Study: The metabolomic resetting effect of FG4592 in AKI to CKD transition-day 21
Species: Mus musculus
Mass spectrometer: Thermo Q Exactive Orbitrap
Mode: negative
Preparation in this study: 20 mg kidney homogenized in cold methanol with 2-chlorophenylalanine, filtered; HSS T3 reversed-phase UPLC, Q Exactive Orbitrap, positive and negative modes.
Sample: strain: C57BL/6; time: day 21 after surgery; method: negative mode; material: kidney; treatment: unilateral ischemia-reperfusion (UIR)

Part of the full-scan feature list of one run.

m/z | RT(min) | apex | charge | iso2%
641.287 | 10.06 | 5.9e4 | - | -
476.145 | 10.06 | 3.5e4 | - | -
122.023 | 10.08 | 5.1e5 | - | -
416.230 | 10.08 | 3.0e5 | - | -
118.050 | 10.08 | 3.0e5 | - | -
389.211 | 10.08 | 2.4e5 | 1 | -
207.069 | 10.08 | 1.5e5 | - | -
448.308 | 10.08 | 7.3e4 | - | -
460.966 | 10.08 | 3.6e4 | - | -
424.989 | 10.08 | 3.3e4 | - | -
383.245 | 10.09 | 1.4e5 | 1 | -
398.107 | 10.09 | 7.0e4 | - | -
199.133 | 10.09 | 6.9e4 | - | -
335.111 | 10.10 | 1.9e5 | 1 | -
381.117 | 10.10 | 1.4e5 | - | -
371.088 | 10.10 | 7.7e4 | - | -
243.160 | 10.10 | 3.5e4 | - | -
305.179 | 10.10 | 3.4e4 | - | -
458.223 | 10.11 | 4.7e4 | - | -
172.957 | 10.12 | 3.6e5 | - | -
253.074 | 10.12 | 4.0e4 | - | -
134.046 | 10.12 | 6.9e5 | - | -
148.043 | 10.12 | 3.8e5 | - | -
393.229 | 10.12 | 5.8e4 | - | -
124.039 | 10.13 | 3.8e5 | - | -
115.039 | 10.13 | 1.3e5 | - | -
355.250 | 10.13 | 1.0e5 | - | -
210.066 | 10.13 | 3.6e4 | - | -
275.097 | 10.14 | 9.5e4 | - | -
215.165 | 10.14 | 4.2e4 | - | -
173.957 | 10.14 | 4.1e4 | - | -
310.203 | 10.14 | 3.7e4 | - | -
369.229 | 10.15 | 6.1e5 | 1 | -
115.919 | 10.16 | 2.5e5 | - | -
405.206 | 10.16 | 8.6e4 | 1 | -
432.225 | 10.16 | 1.4e5 | 1 | -
242.140 | 10.16 | 1.3e5 | - | -
301.120 | 10.16 | 8.3e4 | - | -
116.070 | 10.18 | 7.3e5 | - | -
476.184 | 10.18 | 4.1e5 | 1 | 7
129.018 | 10.18 | 2.4e5 | - | -
639.271 | 10.18 | 5.2e4 | - | -
288.146 | 10.18 | 3.5e4 | - | -
135.970 | 10.19 | 2.8e5 | - | -
352.222 | 10.19 | 2.6e5 | 1 | -
136.998 | 10.19 | 2.6e5 | - | -
199.097 | 10.19 | 5.1e4 | - | -
414.214 | 10.20 | 4.0e5 | 1 | -
387.195 | 10.20 | 2.1e5 | - | -
333.208 | 10.20 | 1.3e5 | 1 | -
315.197 | 10.20 | 8.0e4 | - | -
389.192 | 10.20 | 6.3e4 | - | -
361.210 | 10.20 | 5.2e4 | - | -
125.899 | 10.20 | 3.4e4 | - | -
136.890 | 10.20 | 6.0e5 | - | -
122.023 | 10.20 | 4.9e5 | - | -
273.081 | 10.20 | 3.3e4 | - | -
598.248 | 10.21 | 5.0e4 | 2 | -
137.023 | 10.22 | 3.2e5 | - | -
183.102 | 10.22 | 1.3e5 | - | -
240.160 | 10.22 | 8.9e4 | - | -
207.069 | 10.22 | 3.5e4 | - | -
124.039 | 10.23 | 3.6e5 | - | -
135.970 | 10.23 | 3.6e5 | - | -
136.998 | 10.23 | 2.9e5 | 1 | -
451.144 | 10.23 | 7.1e4 | - | -
139.112 | 10.23 | 5.2e4 | - | -
316.123 | 10.24 | 4.4e4 | - | -
180.972 | 10.24 | 3.6e4 | - | -
386.971 | 10.26 | 1.3e5 | - | -
277.145 | 10.26 | 5.4e4 | - | -
257.140 | 10.26 | 4.2e4 | - | -
122.023 | 10.27 | 4.6e5 | - | -
118.050 | 10.27 | 3.3e5 | - | -
151.039 | 10.27 | 2.0e5 | - | -
252.161 | 10.27 | 5.7e4 | - | -
395.212 | 10.27 | 3.5e4 | - | -
87.007 | 10.29 | 4.3e5 | - | -
115.919 | 10.29 | 2.9e5 | - | -
288.044 | 10.29 | 2.1e5 | - | -
289.042 | 10.29 | 1.7e5 | - | -
154.946 | 10.29 | 1.4e5 | - | -
326.018 | 10.29 | 1.4e5 | - | -
165.018 | 10.29 | 1.2e5 | - | -
400.999 | 10.29 | 8.8e4 | - | -
371.006 | 10.29 | 6.0e4 | - | -
388.199 | 10.29 | 5.6e4 | - | -
119.024 | 10.29 | 3.4e4 | - | -
622.259 | 10.30 | 5.6e5 | 2 | -
324.021 | 10.30 | 3.3e5 | - | -
116.034 | 10.30 | 2.9e5 | - | -
327.015 | 10.30 | 7.2e4 | - | -
404.981 | 10.30 | 4.2e4 | - | -
373.004 | 10.30 | 3.5e4 | - | -
343.995 | 10.30 | 3.3e4 | - | -
353.234 | 10.31 | 1.8e5 | - | -
498.291 | 10.32 | 1.5e5 | 1 | -
129.054 | 10.34 | 2.2e5 | - | -
281.143 | 10.34 | 6.0e4 | - | -
301.121 | 10.34 | 5.2e4 | - | -
